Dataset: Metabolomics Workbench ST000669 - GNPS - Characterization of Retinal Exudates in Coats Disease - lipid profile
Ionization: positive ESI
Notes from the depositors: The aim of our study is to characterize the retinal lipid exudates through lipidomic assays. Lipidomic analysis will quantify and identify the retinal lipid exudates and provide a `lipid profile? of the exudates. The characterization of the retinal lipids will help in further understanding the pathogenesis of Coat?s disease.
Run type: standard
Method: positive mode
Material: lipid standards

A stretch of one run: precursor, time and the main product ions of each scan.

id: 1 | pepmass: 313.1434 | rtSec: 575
[91.0561, 100]
[121.0274, 13]
[149.0251, 83]
[205.0855, 10]

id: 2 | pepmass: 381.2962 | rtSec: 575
[260.9004, 5]
[260.9323, 10]
[260.9574, 13]
[280.0892, 11]
[320.9390, 11]
[339.9766, 6]
[381.2972, 100]

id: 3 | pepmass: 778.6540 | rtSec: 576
[164.9862, 2]
[193.0164, 7]
[209.0126, 5]
[221.0488, 30]
[235.0280, 2]
[237.0425, 13]
[253.0353, 4]
[461.2902, 10]
[473.2974, 2]
[473.3330, 26]
[479.3078, 10]
[489.3105, 3]
[489.3256, 3]
[491.3392, 18]
[713.5730, 3]
[725.6105, 14]
[731.5747, 3]
[743.6261, 100]
[760.6646, 4]
[761.6083, 6]
[761.6332, 11]
[778.6581, 98]

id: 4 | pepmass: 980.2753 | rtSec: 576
[147.0647, 1]
[207.0317, 1]
[221.0843, 3]
[266.9995, 1]
[281.0517, 8]
[291.2338, 1]
[295.1035, 2]
[299.0657, 1]
[341.0201, 4]
[355.0706, 9]
[369.1234, 1]
[415.0403, 2]
[429.0894, 13]
[503.1071, 11]
[655.5074, 1]
[963.2490, 2]
[963.7281, 5]
[980.2773, 100]

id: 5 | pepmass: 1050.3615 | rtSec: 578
[88.1126, 27]
[685.2996, 1]
[937.5238, 1]
[999.4998, 1]
[999.8210, 1]
[1015.5847, 1]
[1050.3529, 100]

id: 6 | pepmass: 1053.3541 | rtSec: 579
[88.1126, 19]
[89.1164, 3]
[773.7689, 1]
[992.7180, 1]
[993.5186, 2]
[1053.3553, 100]

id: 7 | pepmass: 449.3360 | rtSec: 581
[59.0625, 100]
[449.3411, 91]

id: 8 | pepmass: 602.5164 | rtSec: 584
[88.1136, 59]
[212.1169, 26]
[555.2739, 6]
[602.5214, 100]

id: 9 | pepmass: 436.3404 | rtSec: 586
[57.0727, 9]
[71.0864, 2]
[88.1100, 2]
[102.1280, 10]
[119.0488, 13]
[127.1434, 9]
[149.0229, 59]
[149.0435, 3]
[167.0307, 3]
[271.9851, 8]
[391.2773, 100]
[419.3045, 10]
[436.3339, 100]

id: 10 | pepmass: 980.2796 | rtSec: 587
[207.0291, 1]
[221.0821, 3]
[225.0432, 1]
[281.0523, 6]
[291.2305, 1]
[295.1039, 1]
[299.0628, 1]
[326.9630, 1]
[341.0171, 4]
[347.2471, 1]
[355.0696, 8]
[415.0291, 1]
[415.0425, 1]
[429.0898, 12]
[475.0012, 1]
[503.1088, 10]
[655.4699, 1]
[655.4961, 2]
[947.2247, 1]
[963.2456, 1]
[963.7248, 14]
[980.2766, 100]

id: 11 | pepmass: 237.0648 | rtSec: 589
[98.9760, 100]
[116.9877, 7]
[154.9830, 11]
[158.0136, 3]
[158.9939, 39]
[159.0315, 34]
[177.0068, 9]
[219.0526, 10]
[219.0614, 3]

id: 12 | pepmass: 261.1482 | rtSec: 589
[54.9899, 3]
[98.9755, 100]
[99.9789, 18]
[139.9953, 4]
[140.0055, 31]
[141.0053, 30]
[142.0358, 26]
[158.9958, 28]
[159.0345, 9]
[159.9993, 35]
[160.0367, 9]

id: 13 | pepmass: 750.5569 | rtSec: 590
[88.1121, 11]
[579.5266, 11]
[750.5510, 100]

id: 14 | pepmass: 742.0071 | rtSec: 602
[496.4371, 1]
[576.8619, 1]
[577.8516, 30]
[659.9289, 12]
[706.6776, 1]
[742.0073, 100]

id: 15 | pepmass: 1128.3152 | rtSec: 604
[207.0315, 1]
[221.0841, 4]
[266.9991, 1]
[281.0506, 5]
[295.1027, 2]
[299.0616, 1]
[341.0182, 3]
[355.0699, 13]
[369.1214, 1]
[415.0387, 1]
[429.0887, 13]
[503.1066, 5]
[577.1248, 1]
[651.1443, 1]
[1111.2855, 3]
[1128.3131, 100]

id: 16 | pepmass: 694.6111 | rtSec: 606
[457.3656, 4]
[579.5322, 100]
[677.5839, 7]
[694.6111, 25]

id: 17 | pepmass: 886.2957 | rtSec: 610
[580.8289, 5]
[581.8339, 65]
[582.8391, 6]
[612.8834, 2]
[613.8907, 33]
[614.8937, 3]
[886.2943, 100]

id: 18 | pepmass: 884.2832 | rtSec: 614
[578.8158, 2]
[579.8218, 27]
[580.8278, 23]
[581.8343, 10]
[582.8361, 1]
[610.8710, 1]
[611.8772, 16]
[612.8831, 12]
[613.8903, 4]
[867.3918, 1]
[884.2787, 100]

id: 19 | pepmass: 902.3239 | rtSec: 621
[596.8570, 4]
[597.8627, 59]
[598.8659, 5]
[612.8863, 2]
[613.8892, 32]
[614.8940, 2]
[902.3229, 100]

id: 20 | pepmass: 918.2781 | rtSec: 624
[611.9139, 3]
[612.8831, 25]
[613.8870, 100]
[614.8958, 25]
[915.4088, 2]

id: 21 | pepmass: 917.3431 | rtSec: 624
[611.8779, 21]
[612.8809, 100]
[613.8877, 76]
[614.8948, 13]
[914.4083, 3]
[917.3388, 87]

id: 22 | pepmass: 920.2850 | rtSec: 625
[612.8821, 3]
[613.8909, 38]
[614.8940, 91]
[615.8969, 100]
[616.8983, 6]

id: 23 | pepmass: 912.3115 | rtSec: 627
[606.8469, 2]
[607.8514, 25]
[608.8574, 29]
[609.8641, 26]
[610.8704, 20]
[611.8768, 14]
[612.8819, 9]
[613.8886, 4]
[912.3111, 100]

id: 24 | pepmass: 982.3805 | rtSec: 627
[88.1129, 13]
[89.1155, 1]
[607.8498, 1]
[612.8882, 1]
[613.8949, 1]
[922.2908, 4]
[922.3745, 1]
[923.3023, 26]
[924.2804, 2]
[924.3118, 4]
[965.7063, 1]
[979.2148, 1]
[982.3837, 100]

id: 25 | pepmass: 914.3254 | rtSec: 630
[608.8588, 3]
[609.8650, 34]
[610.8717, 39]
[611.8780, 29]
[612.8829, 16]
[613.8869, 7]
[614.8937, 1]
[914.3226, 100]

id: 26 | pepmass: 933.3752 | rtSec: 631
[611.8779, 1]
[612.8846, 17]
[613.8907, 11]
[614.9058, 1]
[615.9016, 1]
[627.9046, 3]
[628.9113, 35]
[629.9183, 20]
[630.9080, 2]
[921.2800, 2]
[921.3163, 1]
[933.3731, 100]

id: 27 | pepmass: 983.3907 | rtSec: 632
[88.1124, 17]
[89.1152, 1]
[614.8896, 1]
[657.5093, 1]
[923.2567, 1]
[923.2914, 2]
[923.3121, 6]
[924.2499, 1]
[924.3023, 14]
[925.3273, 1]
[966.7103, 3]
[980.2433, 1]
[983.3895, 100]

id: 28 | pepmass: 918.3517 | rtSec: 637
[612.8844, 16]
[613.8884, 97]
[614.8953, 16]
[918.3450, 100]

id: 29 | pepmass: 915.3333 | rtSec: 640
[609.8641, 3]
[610.7260, 1]
[610.8722, 30]
[611.8763, 34]
[612.8851, 20]
[613.8893, 8]
[614.9002, 1]
[915.3307, 100]

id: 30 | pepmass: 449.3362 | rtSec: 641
[59.0626, 100]
[59.0846, 10]
[102.1276, 10]
[431.8981, 9]

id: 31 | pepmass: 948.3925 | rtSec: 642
[610.8721, 1]
[611.8779, 9]
[612.8844, 10]
[613.8941, 5]
[614.8757, 1]
[642.9320, 2]
[643.9376, 22]
[644.9402, 21]
[645.9527, 7]
[646.9506, 1]
[945.3691, 1]
[948.3901, 100]

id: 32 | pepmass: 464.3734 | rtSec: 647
[74.0975, 100]
[88.1141, 28]
[149.0202, 10]
[171.1410, 24]
[315.0054, 11]
[343.0103, 23]
[431.0732, 43]
[447.1136, 9]
[464.3690, 37]

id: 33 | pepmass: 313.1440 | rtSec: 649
[91.0551, 85]
[98.9793, 2]
[105.0288, 13]
[149.0245, 100]
[158.0103, 8]
[205.0850, 3]

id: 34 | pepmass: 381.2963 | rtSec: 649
[88.1162, 8]
[102.1267, 2]
[103.1325, 5]
[260.9512, 33]
[381.2993, 100]

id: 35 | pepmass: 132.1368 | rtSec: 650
[58.0670, 2]
[72.0817, 10]
[86.0987, 100]
[132.1376, 60]

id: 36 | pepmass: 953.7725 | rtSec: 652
[102.1278, 4]
[601.5121, 2]
[871.7733, 100]
[953.7773, 44]

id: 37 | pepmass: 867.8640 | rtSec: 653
[253.2528, 3]
[579.5306, 72]
[580.5340, 100]

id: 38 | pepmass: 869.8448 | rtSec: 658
[579.5340, 11]
[580.5383, 52]
[581.5406, 100]
[582.5438, 79]

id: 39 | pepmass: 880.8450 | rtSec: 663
[579.5342, 36]
[593.5498, 60]
[607.5660, 5]
[880.8323, 100]

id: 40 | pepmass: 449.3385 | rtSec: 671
[59.0621, 91]
[59.0830, 3]
[337.0065, 5]
[449.3332, 100]

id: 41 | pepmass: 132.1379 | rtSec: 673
[58.0694, 27]
[74.0644, 4]
[86.0971, 74]
[90.0896, 12]
[132.1398, 100]

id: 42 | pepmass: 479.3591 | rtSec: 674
[88.1129, 100]
[89.1160, 18]

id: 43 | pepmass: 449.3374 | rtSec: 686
[59.0623, 95]
[102.1267, 3]
[388.9810, 3]
[449.3389, 100]

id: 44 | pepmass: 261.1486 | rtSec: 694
[54.9857, 5]
[71.9529, 6]
[98.9763, 100]
[99.9781, 26]
[116.9790, 8]
[140.0029, 17]
[141.0029, 5]
[142.0334, 15]
[158.9992, 43]
[159.0293, 18]
[160.0045, 28]
[177.0051, 9]
[178.0064, 12]
[200.0235, 20]
[201.0620, 6]
[201.0764, 10]
[220.0618, 14]

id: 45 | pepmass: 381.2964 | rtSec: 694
[88.1172, 4]
[103.1322, 3]
[260.9561, 42]
[277.0349, 2]
[320.9299, 6]
[320.9387, 10]
[381.2967, 100]

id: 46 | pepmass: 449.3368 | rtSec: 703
[59.0624, 96]
[102.1273, 2]
[449.3409, 100]

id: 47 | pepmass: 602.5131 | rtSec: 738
[88.1127, 62]
[212.1171, 43]
[483.3683, 8]
[525.2215, 6]
[602.5141, 100]

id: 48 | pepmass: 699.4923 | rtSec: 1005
[88.1118, 1]
[120.9635, 1]
[309.1318, 2]
[532.3893, 1]
[537.3932, 1]
[579.5334, 21]
[601.5162, 23]
[699.4907, 100]

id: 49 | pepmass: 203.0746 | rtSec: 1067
[82.9983, 74]
[83.9981, 3]
[101.0085, 100]
[101.9517, 6]
[111.0033, 9]
[119.0188, 14]
[125.0243, 5]
[125.0665, 3]
[142.9769, 2]
[143.0179, 27]
[143.0549, 66]
[144.0539, 4]
[155.0798, 5]
[161.0282, 5]
[161.0645, 19]
[161.0949, 2]
[161.9676, 9]
[167.0795, 6]
[173.1082, 2]
[185.0899, 7]
[203.0753, 11]

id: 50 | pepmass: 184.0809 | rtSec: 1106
[55.0589, 3]
[82.9990, 100]
[84.0802, 3]
[100.1085, 4]
[101.0092, 73]
[111.0051, 13]
[119.0180, 3]
[124.0245, 51]
[125.0242, 3]
[125.0496, 3]
[125.1095, 7]
[126.0880, 4]
[142.0277, 2]
[142.0389, 3]
[143.0206, 11]
[143.0549, 44]
[155.1236, 3]
[161.0633, 21]
[167.1355, 3]
[184.0792, 8]
